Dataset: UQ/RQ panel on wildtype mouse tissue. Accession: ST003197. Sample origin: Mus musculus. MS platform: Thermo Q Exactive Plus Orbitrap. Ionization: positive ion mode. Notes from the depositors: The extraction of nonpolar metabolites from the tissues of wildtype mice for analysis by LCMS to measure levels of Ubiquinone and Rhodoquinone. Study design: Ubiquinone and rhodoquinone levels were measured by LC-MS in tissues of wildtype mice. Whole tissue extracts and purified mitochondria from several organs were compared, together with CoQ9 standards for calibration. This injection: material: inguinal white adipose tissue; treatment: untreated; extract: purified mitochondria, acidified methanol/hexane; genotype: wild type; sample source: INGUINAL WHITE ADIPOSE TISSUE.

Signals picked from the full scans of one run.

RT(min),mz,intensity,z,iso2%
0.06,807.6,3.1e5,-,-
0.33,806.6,5.4e5,-,-
0.43,672.4,1.3e5,-,-
0.43,806.6,5.3e5,-,-
0.44,606.4,1.7e5,1,11
0.44,650.4,1.6e5,-,-
0.44,628.4,1.8e5,1,-
0.44,650.9,1.2e5,1,15
0.44,694.4,1.3e5,1,19
0.45,672.4,1.7e5,1,6
0.45,606.4,1.7e5,-,-
0.47,606.4,1.5e5,-,-
0.47,715.2,1.2e5,1,-
0.48,806.6,1.2e6,1,20
0.48,783.6,2.3e5,-,-
0.48,702.3,1.7e5,1,6
0.48,606.4,1.6e5,1,-
0.48,760.6,1.2e5,-,-
0.48,608.4,1.9e5,1,15
0.48,648.4,1.3e5,1,-
0.48,652.4,1.9e5,1,7
0.48,648.4,1.5e5,1,-
0.48,604.4,1.4e5,1,-
0.48,692.4,1.3e5,1,-
0.48,696.4,1.2e5,1,8
0.51,806.6,5.7e5,-,-
0.51,782.6,2.2e5,-,-
0.52,807.6,2.7e5,-,-
0.65,806.6,5.2e5,-,-
0.66,783.6,1.2e5,-,-
0.66,806.6,5.5e5,1,22
0.67,782.6,2.4e5,-,-
0.86,806.6,4.6e5,-,-
0.88,768.5,7.3e5,-,-
0.89,773.5,2.1e5,1,13
0.89,768.5,9.9e5,1,14
0.89,751.5,3.0e5,-,-
0.89,752.5,2.4e5,1,9
0.91,708.5,1.4e5,-,-
0.92,708.5,1.7e5,1,12
0.92,664.5,1.3e5,-,-
0.94,664.5,2.2e5,1,9
0.97,620.4,2.2e5,1,11
0.97,776.6,1.7e5,1,13
1.00,732.5,3.4e5,1,18
1.01,689.5,1.4e5,-,-
1.03,688.5,5.0e5,1,10
1.04,689.5,1.5e5,-,-
1.05,644.5,7.3e5,-,-
1.06,644.5,7.8e5,1,8
1.08,600.5,5.6e5,1,-
1.08,807.6,2.2e5,-,-
1.09,601.5,3.4e5,1,-
1.10,644.5,1.8e5,-,-
1.12,806.6,4.3e5,-,-
1.21,806.6,4.1e5,-,-
1.26,614.5,1.3e5,1,-
1.28,806.6,4.0e5,-,-
1.29,804.6,1.4e5,1,-
1.31,760.6,1.7e5,-,-
1.33,760.6,2.8e5,-,-
1.37,716.6,3.8e5,1,13
1.42,672.5,5.0e5,-,-
1.42,672.5,5.6e5,1,9
1.43,628.5,1.3e5,-,-
1.45,628.5,3.9e5,1,10
1.48,628.5,6.9e5,1,9
1.50,629.5,1.6e5,-,-
1.56,774.6,1.5e5,1,14
1.62,730.6,2.1e5,1,-
1.68,686.5,2.6e5,1,11
1.75,642.5,3.0e5,1,11
1.98,806.6,3.1e5,-,-
2.05,807.6,1.5e5,-,-
2.06,807.6,1.5e5,1,-
2.16,783.6,1.2e5,-,-
2.17,808.6,1.6e5,-,-
2.18,758.6,1.2e5,-,-
2.18,806.6,4.3e5,1,-
2.18,783.6,1.3e5,-,-
2.19,782.6,2.8e5,-,-
2.19,808.6,1.8e5,-,-
2.22,808.6,1.3e5,-,-
2.40,808.6,1.2e5,-,-
2.56,782.6,1.7e5,1,-
2.57,808.6,1.4e5,1,-
2.57,807.6,1.5e5,-,-
2.60,619.5,1.2e5,-,-
2.61,783.6,1.5e5,-,-
2.62,807.6,2.6e5,-,-
2.62,783.6,1.6e5,-,-
2.62,760.6,1.3e5,1,-
2.62,619.5,1.7e5,1,8
2.62,806.6,5.5e5,-,-
2.62,782.6,3.3e5,-,-
2.62,808.6,2.6e5,1,-
2.63,758.6,2.1e5,-,-
2.63,619.5,1.7e5,1,-
2.64,783.6,1.5e5,-,-
2.66,758.6,1.4e5,-,-
2.80,808.6,1.3e5,-,-
2.81,758.6,1.3e5,1,-
2.84,808.6,2.1e5,-,-
2.84,758.6,1.8e5,1,-
2.84,783.6,1.2e5,-,-
2.85,806.6,4.0e5,-,-
2.85,671.5,1.3e5,1,-
2.86,806.6,4.1e5,1,-
2.86,808.6,2.4e5,1,-
2.86,758.6,2.0e5,1,-
2.86,671.5,1.5e5,1,16
2.86,783.6,1.4e5,-,-
2.87,758.6,1.9e5,1,-
2.87,671.5,1.2e5,-,-
3.00,808.6,1.2e5,-,-
3.01,806.6,2.1e5,-,-
3.10,782.6,1.3e5,1,-
3.12,758.6,1.3e5,-,-
3.28,808.6,1.3e5,-,-
3.28,782.6,1.2e5,-,-
3.32,758.6,1.3e5,-,-
3.37,782.6,1.2e5,-,-
3.41,808.6,1.3e5,-,-
3.88,783.6,1.6e5,-,-
3.89,760.6,2.9e5,1,-
3.91,758.6,6.2e5,1,-
3.91,808.6,5.9e5,1,24
3.91,834.6,1.6e5,1,-
3.91,734.6,1.4e5,1,-
3.91,780.6,1.3e5,1,-
3.92,806.6,7.8e5,1,-
3.92,782.6,5.2e5,1,-
3.92,732.6,1.8e5,1,-
3.92,828.6,1.6e5,1,-
3.92,928.8,1.5e5,1,21
3.92,761.6,1.3e5,1,19
3.98,809.6,1.4e5,-,-
4.01,760.6,1.7e5,1,19
4.09,628.2,1.2e6,1,23
4.09,630.2,5.4e5,1,17
4.10,812.5,2.5e5,1,19
4.12,648.4,2.8e5,1,13
4.15,620.4,1.3e5,-,-
4.15,672.5,1.2e5,1,-
4.19,641.4,1.5e5,1,-
4.19,803.6,1.3e5,1,-
4.20,661.5,2.4e5,1,-
4.20,603.5,1.4e5,1,-
4.20,896.6,1.4e5,1,22
4.21,662.0,1.6e5,-,-
4.23,632.4,1.6e6,1,9
4.23,615.4,1.1e6,1,11
4.23,660.4,6.4e5,-,-
4.23,616.4,4.9e5,1,-
4.24,702.2,1.4e6,1,-
4.24,632.4,1.2e6,1,12
4.24,615.4,9.4e5,1,13
4.24,704.2,7.4e5,1,21
4.24,607.4,4.6e5,1,8
4.25,662.0,1.8e5,-,-
4.26,603.5,1.6e5,-,-
4.27,962.6,1.4e5,1,-
4.30,661.5,3.2e5,-,-
4.30,777.6,2.2e5,-,-
4.30,603.5,1.5e5,-,-
4.31,665.4,6.2e5,1,11
4.31,682.5,5.2e5,1,-
4.31,710.5,4.4e5,1,-
4.31,690.5,3.1e5,1,-
4.31,719.5,3.0e5,1,9
4.31,691.0,2.2e5,1,-
4.31,662.0,1.9e5,1,-
4.32,619.4,5.9e5,1,16
4.32,647.4,3.9e5,1,16
4.32,748.6,2.9e5,1,-
4.32,698.5,2.7e5,1,8
4.32,720.0,2.4e5,1,7
4.32,749.1,2.4e5,1,-
4.32,641.4,2.2e5,-,-
4.32,633.0,1.6e5,-,-
4.32,615.4,1.5e5,1,-
4.33,679.4,7.6e5,-,-
4.33,685.4,1.6e5,-,-
4.34,679.4,2.7e6,1,26
4.34,695.4,1.7e6,-,-
4.34,712.5,1.2e6,1,12
4.34,740.5,9.1e5,1,13
4.34,717.4,3.8e5,1,-
4.34,777.6,2.5e5,1,18
4.34,768.5,1.3e5,1,-
4.36,679.4,6.0e6,1,12
4.36,696.5,2.3e6,1,-
4.36,724.5,1.9e6,1,13
4.36,701.4,1.0e6,1,11
4.36,776.2,9.6e5,1,22
4.36,778.2,6.1e5,1,24
4.36,752.5,2.8e5,1,18
4.36,766.5,1.5e5,1,-
4.37,680.5,2.8e6,1,-
4.37,806.6,2.3e5,1,-
4.37,807.1,1.8e5,1,8
4.37,662.5,1.6e5,-,-
4.37,836.1,1.5e5,1,-
4.38,685.4,1.5e5,1,-
4.38,835.6,1.3e5,1,-
4.40,776.3,1.8e5,-,-
4.43,647.4,1.7e6,-,-
4.43,627.4,1.4e5,-,-
4.44,648.4,2.0e6,-,-
4.44,726.5,1.1e6,1,12
4.44,703.4,5.5e5,1,9
4.44,623.4,3.8e5,1,-
4.44,710.5,3.0e5,1,-
4.44,754.5,2.1e5,1,-
4.44,698.4,1.4e5,1,-
4.44,719.4,1.4e5,1,-
4.44,768.5,1.2e5,1,-
4.45,649.4,2.6e6,1,10
4.45,648.4,1.9e6,-,-
4.45,694.5,7.3e5,1,-
4.45,671.4,3.4e5,1,-
4.45,677.4,3.1e5,1,-
4.45,722.5,2.5e5,1,-
4.45,678.5,1.4e5,-,-
4.45,642.5,1.3e5,-,-
4.46,666.4,2.7e5,1,15
4.50,850.3,6.7e5,1,-
4.50,852.3,4.5e5,1,27
4.50,639.4,3.1e5,1,-
4.51,712.5,6.8e5,1,13
4.51,738.5,4.0e5,1,-
4.51,721.5,2.8e5,-,-
4.51,888.6,2.2e5,1,-
4.51,766.5,1.8e5,1,-
4.51,717.4,1.7e5,1,-
4.51,798.6,1.5e5,-,-
4.51,743.4,1.4e5,1,-
4.52,639.5,5.7e5,1,-
4.52,740.5,4.0e5,1,12
4.52,768.5,3.3e5,1,-
4.52,741.5,2.1e5,1,-
4.52,613.5,1.8e5,-,-
4.52,603.5,1.6e5,1,-
4.53,634.5,1.6e6,1,12
4.53,658.5,7.9e5,1,-
4.53,624.4,7.1e5,1,17
4.53,830.6,4.7e5,1,26
4.53,617.5,3.6e5,1,17
4.53,684.6,3.1e5,1,-
4.53,691.5,2.4e5,-,-
4.53,835.6,1.9e5,-,-
4.53,655.5,1.6e5,1,-
4.53,689.5,1.5e5,1,-
4.54,607.4,3.1e6,1,10
4.54,608.4,1.3e6,1,8
4.54,962.8,1.1e6,1,28
4.54,652.5,1.1e6,1,11
4.54,936.8,9.5e5,1,27
4.54,643.5,6.5e5,1,14
4.54,625.4,5.5e5,1,5
4.54,686.6,4.8e5,1,-
4.54,653.5,4.7e5,1,26
4.54,720.6,4.1e5,1,-
4.54,660.5,3.7e5,1,24
4.54,967.7,3.1e5,1,-
4.54,744.6,3.0e5,1,-
4.54,941.7,2.8e5,1,-
4.54,758.6,2.8e5,1,-
4.54,694.6,2.5e5,1,-
4.54,784.6,2.4e5,1,-
4.54,714.6,2.1e5,-,-
4.54,705.5,2.0e5,1,27
4.54,772.6,1.9e5,1,-
4.54,688.5,1.9e5,-,-
4.54,715.6,1.8e5,1,-
4.54,629.4,1.8e5,1,-
4.54,746.6,1.5e5,1,-
4.54,910.7,1.5e5,-,-
4.54,613.5,1.5e5,-,-
4.54,666.5,1.3e5,1,-
4.54,698.5,1.3e5,1,-
4.54,896.7,1.3e5,-,-
4.54,816.6,1.2e5,-,-
4.55,631.5,5.7e5,1,12
4.55,700.6,4.6e5,-,-
4.55,674.5,4.1e5,1,18
4.55,810.6,4.0e5,1,19
4.55,718.6,3.9e5,1,-
4.55,836.6,3.5e5,1,-
4.55,648.5,2.1e5,1,27
4.55,724.6,2.0e5,1,-
4.55,641.5,1.9e5,-,-
4.55,742.6,1.7e5,1,-
4.55,698.6,1.7e5,1,-
4.55,872.7,1.3e5,-,-
4.55,877.7,1.2e5,-,-
4.57,679.4,5.2e5,-,-
4.57,696.5,4.8e5,1,-
4.57,623.4,2.9e5,-,-
4.57,621.4,2.0e5,1,15
4.57,607.4,1.3e5,-,-
4.58,647.5,1.0e6,-,-
4.58,724.5,3.6e5,1,-
4.59,604.5,1.4e5,1,-
4.60,648.5,1.1e6,1,5
4.60,692.5,4.8e5,1,-
4.60,786.6,2.3e5,1,-
4.60,939.8,2.2e5,1,15
4.60,961.8,1.7e5,-,-
4.60,669.4,1.3e5,1,-
4.60,791.6,1.2e5,-,-
4.61,812.6,2.2e5,1,-
4.61,838.6,2.1e5,1,-
4.61,722.6,1.5e5,1,-
4.61,696.6,1.4e5,1,-
4.62,663.5,1.1e6,-,-
4.62,626.6,2.5e5,1,-
4.62,726.6,1.4e5,-,-
4.62,662.6,1.3e5,-,-
4.63,636.6,4.9e5,1,16
4.63,641.5,4.4e5,1,-
4.63,644.6,2.7e5,1,15
4.63,615.5,2.6e5,1,15
4.63,610.5,2.0e5,1,30
4.64,663.5,6.3e6,1,1
4.64,664.5,3.1e6,1,23
4.64,681.5,1.4e6,-,-
4.64,709.5,1.3e6,1,-
4.64,601.5,4.1e5,1,-
4.64,657.5,1.8e5,1,-
4.64,619.5,1.5e5,1,-
4.64,931.7,1.4e5,-,-
4.64,916.7,1.3e5,1,-
4.65,879.7,3.5e5,1,-
4.65,853.7,2.9e5,1,-
4.65,874.7,2.0e5,-,-
4.65,827.6,1.7e5,-,-
4.65,812.7,1.5e5,-,-
4.65,813.7,1.3e5,-,-
4.65,817.6,1.3e5,-,-
4.66,623.4,5.2e5,1,23
4.66,924.3,1.9e5,1,-
4.66,618.6,1.9e5,-,-
4.66,778.7,1.7e5,1,-
4.66,926.3,1.6e5,1,23
4.67,680.5,1.9e7,1,12
4.67,702.4,9.7e5,1,4
4.67,608.4,7.3e5,1,-
4.67,724.5,1.8e5,1,-
4.68,663.5,9.5e7,1,-
4.68,708.5,1.2e7,1,15
4.68,797.4,1.8e5,1,-
4.69,664.5,5.9e7,1,5
4.69,681.5,1.5e7,1,4
4.69,701.4,6.4e6,1,24
4.69,750.5,1.4e6,1,22
4.69,663.7,7.0e5,1,-
4.69,762.6,6.7e5,1,-
4.69,807.4,3.0e5,1,25
4.70,663.5,1.4e8,1,12
4.70,664.5,6.4e7,1,4
4.70,680.5,3.4e7,1,12
4.70,708.5,1.3e7,1,13
4.70,685.4,8.5e6,1,12
4.70,608.4,2.0e6,1,-
4.70,726.5,1.7e6,1,11
4.70,663.2,9.6e5,1,8
4.70,663.7,9.2e5,1,-
4.70,792.6,7.8e5,1,29
4.70,731.5,5.7e5,-,-
4.70,733.4,4.9e5,1,-
4.70,732.9,4.7e5,1,-
4.70,663.8,3.1e5,1,-
4.70,722.5,2.8e5,1,-
4.70,975.8,2.7e5,1,-
4.70,806.4,2.3e5,-,-
4.70,680.2,2.2e5,1,-
4.70,663.8,1.6e5,1,-
4.70,691.9,1.3e5,1,-
4.70,706.5,1.3e5,-,-
4.71,736.5,6.8e6,1,14
4.71,607.4,5.1e6,1,9
4.71,836.6,4.5e5,1,-
4.71,663.1,2.9e5,1,25
4.71,767.6,1.4e5,1,30
4.71,814.7,1.4e5,-,-
4.71,663.1,1.4e5,-,-
4.72,788.6,2.9e5,1,-
4.73,861.6,1.7e5,-,-
4.73,632.6,1.3e5,1,-
4.74,680.5,1.1e7,-,-
4.74,702.4,6.0e5,-,-
4.74,907.7,4.2e5,1,-
4.74,732.5,3.2e5,-,-
4.74,833.6,2.0e5,1,-
4.75,902.7,2.0e5,-,-
4.75,906.7,2.0e5,-,-
4.75,603.6,1.5e5,-,-
4.75,690.6,1.4e5,-,-
4.75,847.7,1.4e5,-,-
